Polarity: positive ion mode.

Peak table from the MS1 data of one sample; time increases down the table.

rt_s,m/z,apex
284,145.493,1.0e6
284,234.943,8.7e5
284,224.012,7.2e5
284,202.078,7.2e5
284,200.972,5.6e5
284,158.961,4.6e5
284,262.987,3.3e5
284,213.923,2.4e5
284,301.141,1.8e5
287,204.967,1.2e6
287,186.981,1.1e6
287,180.990,4.7e5
287,241.917,2.9e5
287,297.315,2.4e5
287,200.996,2.4e5
287,213.018,2.3e5
287,319.861,2.1e5
290,225.987,1.2e6
290,217.003,9.6e5
290,145.492,9.2e5
290,309.937,8.9e5
290,241.216,6.0e5
290,186.058,4.9e5
290,315.915,4.5e5
290,237.942,4.3e5
290,212.964,4.1e5
290,275.978,4.0e5
290,325.937,3.6e5
290,238.928,3.4e5
290,241.884,3.3e5
290,265.933,3.1e5
290,204.008,3.0e5
290,232.962,2.9e5
290,279.987,2.7e5
290,359.944,2.6e5
290,306.928,2.5e5
290,257.247,1.6e5
294,235.980,1.1e6
294,279.159,9.4e5
294,397.191,8.1e5
294,169.977,5.7e5
294,214.003,4.5e5
294,202.951,4.4e5
294,203.983,3.8e5
294,228.990,3.4e5
294,279.909,3.0e5
294,229.987,2.7e5
294,202.996,2.1e5
294,205.996,2.0e5
297,145.490,1.2e6
297,241.884,4.1e5
297,197.992,4.0e5
297,232.967,3.4e5
297,182.045,3.1e5
297,327.908,2.6e5
297,251.185,2.5e5
297,266.930,2.1e5
297,187.964,2.1e5
297,171.993,1.6e5
300,145.490,8.1e5
300,283.263,7.2e5
300,199.029,7.1e5
300,199.996,5.6e5
300,228.007,5.3e5
300,234.079,5.1e5
300,230.982,5.0e5
300,252.962,4.8e5
300,252.954,4.4e5
300,384.869,4.4e5
300,249.970,3.1e5
300,253.965,3.1e5
300,269.211,2.8e5
300,209.981,2.8e5
300,217.003,2.8e5
300,341.842,2.1e5
300,223.064,1.8e5
300,132.468,1.7e5
303,286.881,9.5e5
303,255.232,6.6e5
303,118.470,5.8e5
303,318.853,4.8e5
303,197.992,4.2e5
303,209.661,3.3e5
303,238.943,3.2e5
303,188.978,2.8e5
303,213.185,2.4e5
303,293.175,2.3e5
303,280.964,1.9e5
306,145.489,1.1e6
306,286.921,8.4e5
306,224.012,7.2e5
306,184.961,5.1e5
306,449.814,4.0e5
306,202.987,3.4e5
306,425.222,3.2e5
306,242.982,3.1e5
306,220.011,3.0e5
306,332.886,2.6e5
306,311.294,2.5e5
306,203.081,2.4e5
306,282.944,2.2e5
306,234.957,2.1e5
306,223.677,2.1e5
306,191.941,1.9e5
306,145.930,1.7e5
309,266.244,1.1e6
309,234.943,7.3e5
309,202.078,5.9e5
309,200.972,5.9e5
309,382.869,5.7e5
309,283.263,5.5e5
309,225.996,5.3e5
309,201.976,4.8e5
309,118.469,4.5e5
309,258.886,3.4e5
309,301.092,2.8e5
309,208.944,2.3e5
309,127.475,1.8e5
309,151.035,1.5e5
312,391.284,1.2e6
312,279.159,8.3e5
312,199.996,6.8e5
312,195.993,3.7e5
312,141.958,3.4e5
312,253.965,3.1e5
312,265.937,2.9e5
312,238.928,2.7e5
312,202.950,2.7e5
312,202.980,2.5e5
312,193.989,1.5e5
316,257.968,8.6e5
316,199.986,8.2e5
316,113.992,7.9e5
316,158.961,7.5e5
316,202.951,6.9e5
316,158.003,6.5e5
316,228.983,5.1e5
316,200.991,4.2e5
316,218.011,3.9e5
316,285.962,3.7e5
316,185.989,2.6e5
316,265.934,2.3e5
316,344.037,2.1e5
316,231.933,2.0e5
316,299.258,1.6e5
319,207.985,1.1e6
319,286.921,1.0e6
319,316.913,2.9e5
319,250.954,2.5e5
319,304.175,2.0e5
322,271.964,6.6e5
322,296.905,5.6e5
322,432.851,5.6e5
322,234.952,5.1e5
322,183.988,4.9e5
322,286.906,2.7e5
322,247.961,2.5e5
322,195.123,2.4e5
322,199.975,1.9e5
322,127.476,1.7e5
322,255.195,1.5e5
325,186.980,9.5e5
325,145.485,8.6e5
325,169.977,7.6e5
325,186.058,4.9e5
325,180.990,4.4e5
325,203.983,4.4e5
325,249.970,3.8e5
325,232.967,3.8e5
325,465.184,3.3e5
325,207.159,2.6e5
325,257.928,2.4e5
325,287.921,1.6e5
325,203.164,1.5e5
328,304.891,1.1e6
328,284.911,5.3e5
328,339.105,5.2e5
328,199.997,4.9e5
328,353.866,4.9e5
328,258.886,3.8e5
328,352.908,3.3e5
328,250.960,2.3e5
328,281.915,2.2e5
328,253.216,2.2e5
328,201.983,2.1e5
328,154.990,1.9e5
331,334.150,1.2e6
331,238.935,5.5e5
331,241.216,5.4e5
331,417.048,5.2e5
331,368.047,4.0e5
331,188.978,3.7e5
331,241.917,3.3e5
331,297.279,2.9e5
331,176.013,2.8e5
331,230.946,2.7e5
331,267.952,2.7e5
331,238.943,2.4e5
331,421.251,2.3e5
331,279.988,2.3e5
